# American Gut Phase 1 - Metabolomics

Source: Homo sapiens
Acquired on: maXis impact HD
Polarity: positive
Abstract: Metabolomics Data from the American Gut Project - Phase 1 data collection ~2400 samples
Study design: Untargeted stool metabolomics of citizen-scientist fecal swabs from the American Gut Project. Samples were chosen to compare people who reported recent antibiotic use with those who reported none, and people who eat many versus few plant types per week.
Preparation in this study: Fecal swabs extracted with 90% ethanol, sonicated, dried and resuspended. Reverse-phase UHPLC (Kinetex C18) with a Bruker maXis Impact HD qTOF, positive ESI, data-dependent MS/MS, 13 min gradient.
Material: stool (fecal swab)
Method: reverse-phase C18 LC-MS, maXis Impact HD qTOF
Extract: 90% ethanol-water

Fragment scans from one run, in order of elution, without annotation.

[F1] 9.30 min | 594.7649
strong (>30%): 117.0907 175.1331 186.1252 227.2023 233.1739 244.1616 310.3201
medium (5-30%): 99.0822 215.1341 264.2683 291.2188 292.3018 327.3353 349.2579 389.2484 505.3341 577.5668 592.4833

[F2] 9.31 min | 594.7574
strong (>30%): 117.0921 175.1335
medium (5-30%): 81.0302 158.1558 225.1952 227.2020 233.1776 244.1743 264.2664 266.0121 273.1837 291.2141 302.2105 320.2512 415.2343 423.7609 505.3298 535.4988

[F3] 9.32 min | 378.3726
strong (>30%): 378.3752
medium (5-30%): 97.1024 127.1528 131.0861 228.2057 297.2682 323.2833 331.2242 376.3471
weak (<5%): 318.3135

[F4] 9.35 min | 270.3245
strong (>30%): 85.1025

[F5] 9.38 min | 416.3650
strong (>30%): 151.0754 416.3664
medium (5-30%): 150.0684 152.0796 177.0888 191.1056 219.1345
weak (<5%): 82.0746 95.0884 119.0856 151.1873 159.0762 189.1302 205.1178 206.1235 396.8476 414.3369 414.4060

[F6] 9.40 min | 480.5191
strong (>30%): 480.5173
medium (5-30%): 98.9842 118.9979 166.0899 201.1733 228.2315 243.1766 256.2616 283.1778 283.2686 299.8187 336.3611 362.3627 432.3206 435.3455 438.2337 462.4537 478.3915

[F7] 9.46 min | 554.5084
strong (>30%): 266.2859 268.2632 284.2941 520.5173 538.5196
medium (5-30%): 124.0865 252.2711 254.2507 264.2677 269.2651 282.2797 285.2995 287.2805 300.2907 302.3040 326.2698 536.5074 539.5261

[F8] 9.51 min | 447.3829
strong (>30%): 135.0800 165.0903 429.3740 445.2403
medium (5-30%): 107.0873 139.0756 151.0782 181.0861 201.1280 205.1254 247.1828 399.2323 402.3847 411.6662 427.3632 430.3832 445.2866 445.3717

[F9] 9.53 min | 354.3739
strong (>30%): 354.3756
medium (5-30%): 150.1278 177.1284 215.1714 252.2614 299.2808 320.3120 338.3416

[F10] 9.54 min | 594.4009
strong (>30%): 592.5285 594.4070
medium (5-30%): 86.1031 95.0875 98.9828 227.2070 255.2087 283.2576 309.2754 313.2794 339.2883 357.2831 364.3559 486.2968 555.4468 560.1094 591.3712 591.4662

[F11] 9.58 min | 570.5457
strong (>30%): 266.2886 284.2927 552.5345 553.5400 570.5495
medium (5-30%): 187.1482 267.2823 269.2520 270.2874 285.2995 302.3028 308.2981 326.3064 534.5181 535.5226 550.5240 551.5004 554.5366

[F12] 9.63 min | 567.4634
strong (>30%): 266.2848 284.2954 552.5383 567.4573
medium (5-30%): 152.9755 198.1880 226.1798 254.2477 268.2994 296.2914 298.3121 308.2975 310.3137 326.3017 534.5280 535.5163 553.5423 565.5611

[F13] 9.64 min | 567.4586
strong (>30%): 282.2796 284.2942 534.5228 552.5335 567.4600
medium (5-30%): 97.0986 249.2628 254.2836 266.2837 268.2646 283.2687 285.3009 298.3130 302.3018 326.3073 516.5044 550.5120 553.5341

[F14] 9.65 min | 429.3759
strong (>30%): 165.0904 429.3709
medium (5-30%): 149.0962 166.0947 191.1041 205.1221
weak (<5%): 111.1178 163.1104 164.0780 177.0906 178.0909 201.1340 204.1467 206.1252 247.1694 369.3493 411.3789 427.2961

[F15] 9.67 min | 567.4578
strong (>30%): 282.2815 284.2952 552.5345 567.4575
medium (5-30%): 254.2768 266.2906 268.2603 280.2960 283.2723 299.3068 302.3008 310.3125 326.3013 534.5259 550.5293 553.5417 564.5303 565.5599

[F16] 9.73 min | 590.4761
strong (>30%): 590.4802
medium (5-30%): 97.1002 125.0949 227.2015 248.1743 308.2974 309.3296 310.3060 311.2997 312.2975 348.2539 371.1024 395.4042 552.4216 587.4196 587.4977 587.5555 588.5723

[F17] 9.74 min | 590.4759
strong (>30%): 590.4797
medium (5-30%): 97.1020 161.1268 177.1420 196.9683 228.2079 247.2107 311.3082 319.1920 329.2845 403.3594 561.4832 583.0610 587.4152 587.4968 588.3099 588.4084 588.8860

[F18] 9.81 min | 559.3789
strong (>30%): 559.3755
medium (5-30%): 87.0436 124.0918 149.1302 165.0936 192.1275 193.1667 198.1330 213.1661 284.3027 344.1854 436.1950 501.3164 515.3140 516.3382 556.5269 557.3871 557.4974

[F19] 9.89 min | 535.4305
strong (>30%): 264.2689 520.5098
medium (5-30%): 252.2684 265.2714 282.2792 502.4995 521.5142
weak (<5%): 208.2082 253.2719 520.4252 535.4295

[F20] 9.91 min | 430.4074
strong (>30%): 430.4040
medium (5-30%): 95.0866 133.1040 161.1333 428.3087
weak (<5%): 127.1496 135.1226 139.0608 149.1018 165.0876 176.1205 177.0876 201.2130 247.1660 292.2425 313.2812 400.2386 412.3910

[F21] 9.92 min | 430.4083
strong (>30%): 119.0912 135.1149 147.0788 147.1193 149.0970 149.1316 161.1308 174.0760 175.1547 230.8573 283.2506 290.2560 329.2862 384.3806 410.3879 420.8374 428.2612 428.3247

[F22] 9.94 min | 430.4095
strong (>30%): 97.1051 98.9849 136.1192 149.0970 159.1117 163.1421 165.0923 173.1320 176.9536 177.0929 201.1627 206.1205 217.1955 301.2769 358.0388 397.3805 398.3790 428.3058

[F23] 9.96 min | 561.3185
strong (>30%): 264.2676 546.5217 559.3826 561.3253
medium (5-30%): 93.9509 124.0870 208.2097 237.1133 252.2141 252.2662 265.2764 282.2439 282.2747 325.2903 458.2733 515.3224 516.3245 547.5284

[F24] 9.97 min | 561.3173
strong (>30%): 264.2673 546.5265 559.3804 561.3223
medium (5-30%): 111.1175 159.1140 208.2047 236.2355 252.2659 262.2486 265.2674 282.2777 515.3151 515.3433 527.4864 528.5097 547.5221 558.3516

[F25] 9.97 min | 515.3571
strong (>30%): 515.3567
medium (5-30%): 326.2259
weak (<5%): 161.1361 167.0580 256.2621 264.2678 283.2586 404.2928 469.3225 512.5022 513.3323 513.3844

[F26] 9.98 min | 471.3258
strong (>30%): 471.3290
medium (5-30%): 121.1149 165.0896 165.1659 187.0360 249.2457 273.2158 283.2691 399.2376 430.4120 454.4207 468.4394 469.2397 469.3315 469.4377
weak (<5%): 469.3909

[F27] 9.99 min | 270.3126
strong (>30%): 270.3164
medium (5-30%): 141.1627
weak (<5%): 188.1165

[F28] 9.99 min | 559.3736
strong (>30%): 559.3813
medium (5-30%): 124.0835 140.0454 165.0929 207.1046 214.1557 243.0429 252.2741 264.2649 273.2144 285.2199 457.2772 475.2702 501.5938 515.3132 556.3735 557.3705 557.4153

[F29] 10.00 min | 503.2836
strong (>30%): 503.2872
medium (5-30%): 121.1014 217.1252 233.1737 241.1041 255.2351 261.8298 310.2922 311.2971 399.1563 430.2798 457.2716 457.9328 472.3891 500.4637 501.3394 501.4766
weak (<5%): 501.4106

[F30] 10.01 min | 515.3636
strong (>30%): 89.0578 97.1049 163.9381 275.2735 327.1887 370.2274 453.2030 470.3126 479.3288 508.3450 512.4495 512.4885 513.4932

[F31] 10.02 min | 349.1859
strong (>30%): 89.0628 227.1358 319.1256 347.1718 347.2135 347.2526 347.3358

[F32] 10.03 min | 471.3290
strong (>30%): 471.3315
medium (5-30%): 151.0734 155.0881 202.2132 345.1869 468.4319
weak (<5%): 149.1320 173.1316 187.0425 297.0514 353.0853 469.1764 469.3372

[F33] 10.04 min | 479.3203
strong (>30%): 98.9864 479.3221
medium (5-30%): 79.0444 79.0583 151.1470 317.8994 319.2976 342.4180 353.1508
weak (<5%): 186.1290 191.1785 219.2087 323.3113 420.2367 437.3807 450.6886

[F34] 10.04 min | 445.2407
strong (>30%): 445.2457
medium (5-30%): 399.2277 443.3050 443.3406
weak (<5%): 133.0855 135.0802 149.0217 166.0194 174.0705 276.2308 279.9805 341.1974 357.1898 360.0320 427.3493 442.3395 443.0094 443.2779

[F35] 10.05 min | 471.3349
strong (>30%): 101.0718 135.1173 164.9220 187.1421 319.7249 363.0948 374.0430 385.1128 386.9767 425.3090 451.3128 456.0878 468.4134 468.5395 469.3443 469.3801 469.4312 469.7820

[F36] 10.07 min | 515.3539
strong (>30%): 515.3580
medium (5-30%): 125.1348 176.9662 246.1102 283.2609 347.3221 380.9410 469.3179 489.0468 512.4057 512.4957 513.3329
weak (<5%): 216.9255 265.1584 512.1986 513.3928

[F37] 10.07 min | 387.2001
strong (>30%): 385.2587 387.1989
medium (5-30%): 120.0879 283.1512 304.0455 339.3399 341.1972 385.2979

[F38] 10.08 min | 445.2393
strong (>30%): 445.2418
medium (5-30%): 217.0162 399.2352 443.2937 443.3353
weak (<5%): 132.0811 138.0659 153.0559 183.0663 187.1025 420.3564 425.0869 442.4681 443.4119

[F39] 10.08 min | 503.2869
strong (>30%): 503.2863
medium (5-30%): 148.1159 175.1242 319.2398 411.2826 458.3768 500.4586 501.3593
weak (<5%): 100.0465 237.2235 399.2176 413.3189 457.2832 459.3074 459.3847 501.2765 501.4326 501.4694

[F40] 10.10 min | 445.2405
strong (>30%): 443.3003 443.3346 445.2391
medium (5-30%): 165.0888 181.0804 193.1966 209.0243 283.0392 283.2671 285.9800 307.3032 334.9697 342.2052 385.3077 389.0467 442.3934 443.2035 443.3799

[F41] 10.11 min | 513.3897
strong (>30%): 510.4052 513.3862
medium (5-30%): 115.0776 147.0357 155.1131 173.0678 229.0439 263.2333 271.2657 306.8027 331.2197 341.0350 411.3216 412.2734 424.4283 510.5058 511.2776 511.3931

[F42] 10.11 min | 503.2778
strong (>30%): 503.2830
medium (5-30%): 142.1603 200.2006 230.1638 357.2047 409.9659 457.2826 500.4590 501.3466
weak (<5%): 211.1460 213.1703 249.2614 283.2577 299.1189 360.3557 399.2296 501.2713 501.5214

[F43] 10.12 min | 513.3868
strong (>30%): 147.0388 513.3860
medium (5-30%): 83.0836 148.0459 161.0548 191.0449 203.1291 205.1073 246.2401 256.2630 257.2382 265.2582 274.2762 301.2062 391.3413 511.3740

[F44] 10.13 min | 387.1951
strong (>30%): 149.1333 341.1918 385.2607 385.2901
medium (5-30%): 177.1101 189.1663 203.1770 275.2732 283.1497 301.2926 329.3215 339.3509 342.2047

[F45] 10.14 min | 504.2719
strong (>30%): 150.1013 171.0666 241.1099 284.1536 430.4177 439.4432 457.2794 485.3783 501.3618 502.3401
medium (5-30%): 341.1891

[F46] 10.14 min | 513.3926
strong (>30%): 511.3968 513.3864
medium (5-30%): 99.0816 123.1154 165.0475 203.1784 256.2664 277.1084 283.1653 283.2686 293.0926 340.2907 343.1571 453.2022 454.3943 465.3961 469.3090 510.4063

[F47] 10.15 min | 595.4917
strong (>30%): 595.4876
medium (5-30%): 87.0408 151.0824 299.0631 310.3208 311.3164 313.2787 327.3446 339.2685 469.3120 592.5123
weak (<5%): 164.9846 341.2978 520.1185 557.5202 591.4384 593.3212 593.4612

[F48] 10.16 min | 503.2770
strong (>30%): 503.2808
medium (5-30%): 196.1604 256.2328 290.1880 457.2758 501.2338 501.2901 501.3772
weak (<5%): 179.0451 223.0122 357.1796 417.2317 486.4274 500.3635 501.3442

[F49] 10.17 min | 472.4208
strong (>30%): 98.9798 131.0892 147.1162 173.1324 175.1551 187.0377 205.0469 216.1204 227.1983 253.1981 287.2795 411.3721 414.3722 434.4252 469.3383 470.3293 470.3882 470.4773

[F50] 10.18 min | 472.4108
strong (>30%): 81.0717 179.1782 188.0353 196.1782 255.2156 307.1042 326.3158 367.4170 465.4886 470.3975

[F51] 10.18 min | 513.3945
strong (>30%): 133.0243 256.2616 469.3148 513.3880
medium (5-30%): 81.0711 95.0851 111.1152 134.0252 147.0449 171.1283 200.1777 210.1888 226.2104 255.2409 283.2654 353.2265 386.2771 511.4141

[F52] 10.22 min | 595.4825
strong (>30%): 593.4713 595.4902
medium (5-30%): 310.3140
weak (<5%): 193.1819 327.3154 338.3402 347.1768 377.2483 412.2776 415.1700 487.3319 537.2131 576.5714 581.4276 592.8809 593.3813 593.5737 593.6959

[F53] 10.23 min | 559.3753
strong (>30%): 559.3781
medium (5-30%): 81.0692 124.0902 170.0921 306.2735 327.1752 369.2376 389.2519 408.2209 411.2639 469.2943 515.3250 516.3182 543.3330 555.9176 556.4336 556.5278 557.3974

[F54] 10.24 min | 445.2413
strong (>30%): 445.2419
medium (5-30%): 133.0807 191.1153 206.1330 399.2220 443.3138
weak (<5%): 151.1129 159.0941 166.0881 173.0982 183.0640 204.1792 263.1609 265.1397 345.1933 385.3430 417.2433 442.3654

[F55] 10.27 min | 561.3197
strong (>30%): 559.3772 561.3278
medium (5-30%): 204.1597 515.3151 559.3052 559.4465
weak (<5%): 177.1104 194.0886 205.1263 208.2098 221.7953 278.2876 457.2711 546.5378 558.3776 558.4910 559.4997 559.5646

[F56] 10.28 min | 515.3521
strong (>30%): 515.3538
medium (5-30%): 132.9989 181.1528 281.2914 283.2978 409.2907 428.2855 451.3227 469.3191 469.3662 469.4864 513.3327 513.3858
weak (<5%): 175.1426 411.2780 413.0703 499.3033 512.4941

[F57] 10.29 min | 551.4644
strong (>30%): 551.4655
medium (5-30%): 111.1231 145.1036 160.8163 173.1321 175.1492 194.1128 205.1036 228.2153 267.2892 268.2662 270.2348 302.3022 430.2523 509.4326 534.5459 545.8888 549.3488

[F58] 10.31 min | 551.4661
strong (>30%): 551.4646
medium (5-30%): 83.0855 183.1122 247.2336 337.2488 503.2299 534.5250
weak (<5%): 105.0658 194.1102 199.1295 268.2862 270.2966 284.2520 417.4147 516.1809 516.5023 519.3369 549.4700

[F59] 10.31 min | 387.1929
strong (>30%): 95.0800 281.1313 284.1544 342.1945 347.8233 385.2721
medium (5-30%): 149.0596 246.0753 296.3173 318.2022 347.3636 385.1869

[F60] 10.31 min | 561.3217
strong (>30%): 559.3840 561.3247
medium (5-30%): 139.0714 245.2262 264.2586 335.2601 429.3866 501.4314 512.5410 515.3149 559.4811
weak (<5%): 143.1085 159.1191 165.1289 411.2767 458.2793 542.4207 558.4119

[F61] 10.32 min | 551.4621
strong (>30%): 551.4687
medium (5-30%): 98.9854 240.2690 243.1217 284.2944 408.7944 459.2414 534.5222 535.5371 548.5385 548.8414 549.3497
weak (<5%): 218.1771 268.2603 302.3047 318.0926 510.9911 536.3508

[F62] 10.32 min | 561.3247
strong (>30%): 559.3834 561.3227
medium (5-30%): 123.1201 124.0863 368.2527 515.3117 516.3207 559.5206
weak (<5%): 134.0610 169.0470 198.0886 366.7138 367.3753 428.3503 429.3615 445.2539 458.2806 559.4703

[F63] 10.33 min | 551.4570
strong (>30%): 123.1148 191.1743 201.1100 258.0562 265.2801 278.2856 280.2538 298.3183 302.2933 310.2742 351.3070 470.3572 522.7516 534.5173 535.5457 536.5253 537.4008 548.4177

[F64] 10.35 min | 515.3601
strong (>30%): 515.3557
medium (5-30%): 278.2571 283.2555 313.2036 469.3260 470.3122 474.2398 512.2796 512.5121 513.5098
weak (<5%): 193.0536 291.8222

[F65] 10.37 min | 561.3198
strong (>30%): 559.3858 559.5199 561.3226
medium (5-30%): 282.2722 285.1333 515.3180
weak (<5%): 124.0875 153.1634 214.1566 283.1120 303.1282 303.2882 309.3324 319.2393 415.2368 458.2713 557.3582 558.2863

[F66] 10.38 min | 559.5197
strong (>30%): 559.5221
medium (5-30%): 87.0450 124.0857 133.0757 203.1282 232.1287 236.2129 299.1541 515.3085 548.3578 556.3808 556.4214 557.3574 557.4091
weak (<5%): 173.0932 254.2419 498.3969 503.3069

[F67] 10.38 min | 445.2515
strong (>30%): 341.1988 399.2322 443.2990 443.3393
medium (5-30%): 124.0424 199.1743 227.8748 279.0998 342.1905 354.1777 391.2077 400.2494 402.9686 429.4274

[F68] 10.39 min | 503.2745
strong (>30%): 459.2794 501.3371
medium (5-30%): 207.2289 210.1591 366.2260 399.2321 411.2662 433.2693 447.2884 459.2284 459.3445 489.4756 500.3729 500.4680 501.4192

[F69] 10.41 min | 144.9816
strong (>30%): 121.9670 144.9838
medium (5-30%): 131.9648

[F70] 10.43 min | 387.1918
strong (>30%): 385.2571
medium (5-30%): 148.9841 168.0749 341.1901 359.1586 384.6548 385.1512

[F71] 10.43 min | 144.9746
strong (>30%): 121.9667
medium (5-30%): 131.9606
weak (<5%): 132.9652 133.9563

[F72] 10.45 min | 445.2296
strong (>30%): 399.2389 443.3369
medium (5-30%): 135.1267 141.0466 158.1085 205.1257 211.0561 224.0715 285.1780 295.1883 427.3670 428.3663 429.3184 442.3738 443.2885

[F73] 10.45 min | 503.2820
strong (>30%): 503.2815
medium (5-30%): 133.0651 198.2192 331.1862 364.1155 457.2739 474.3551 478.4773 500.4373 501.3191 501.3699
weak (<5%): 247.2386 252.2663 341.2914 399.2268 423.2034 464.4753 501.4685

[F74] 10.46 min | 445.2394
strong (>30%): 399.2335 445.2445
medium (5-30%): 115.9844 183.0652 225.0386 245.1542 353.2242 400.0157 430.3437 442.3690 443.2820 443.3302
weak (<5%): 425.4039 427.2974 442.4241

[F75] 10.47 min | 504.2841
strong (>30%): 399.2350 458.2799 504.2906
medium (5-30%): 178.1175 288.8964 341.1877 387.2526 400.2370 457.3396 465.4055 487.3308 501.2872 501.3479 502.3004

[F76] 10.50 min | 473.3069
strong (>30%): 471.3310
medium (5-30%): 177.0932 451.3369 470.3510 471.0234 471.2786 471.3718
weak (<5%): 470.4327 471.4448

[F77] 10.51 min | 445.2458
strong (>30%): 107.0721 379.0030 443.2624 443.2919 443.3352
medium (5-30%): 197.1121 233.1518 399.2332 429.3495 442.3301 443.3750
